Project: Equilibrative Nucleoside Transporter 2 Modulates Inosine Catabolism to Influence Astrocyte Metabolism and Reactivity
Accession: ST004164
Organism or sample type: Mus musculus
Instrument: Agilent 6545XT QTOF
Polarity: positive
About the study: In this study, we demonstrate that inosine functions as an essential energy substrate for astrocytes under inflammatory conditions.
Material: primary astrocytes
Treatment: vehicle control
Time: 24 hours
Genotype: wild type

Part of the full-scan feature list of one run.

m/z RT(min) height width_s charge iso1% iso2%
388.802 15.51 2.5e2 3 - - -
174.161 15.52 2.4e2 5 - - -
81.913 15.52 3.9e2 51 - - -
123.091 15.53 3.9e2 5 - - -
97.065 15.62 6.0e2 5 - - -
118.122 15.65 4.5e2 15 - - -
84.964 15.65 2.8e2 6 - - -
213.207 15.66 3.1e2 5 - - -
195.123 15.67 4.1e2 11 - - -
169.086 15.67 3.2e2 4 - - -
123.092 15.67 3.2e2 6 - - -
483.415 15.67 2.4e2 3 - - -
79.054 15.68 2.8e2 9 - - -
180.102 15.69 2.6e2 4 - - -
184.920 15.76 2.4e2 5 - - -
79.054 15.78 3.1e2 7 - - -
119.087 15.78 3.0e2 5 - - -
169.086 15.80 3.6e2 2 - - -
78.956 15.81 4.3e2 3 - - -
217.104 15.82 3.3e2 9 - - -
213.207 15.82 2.7e2 3 - - -
113.060 15.84 3.8e2 3 - - -
393.286 15.86 3.9e2 19 - - -
101.008 15.86 3.1e2 5 - - -
82.914 15.86 3.0e2 3 - - -
118.122 15.87 4.3e2 14 - - -
195.138 15.87 2.7e2 6 - - -
143.019 15.91 3.9e2 4 - - -
101.060 15.91 3.1e2 2 - - -
123.092 15.92 4.0e2 4 - - -
139.051 15.92 3.5e2 5 - - -
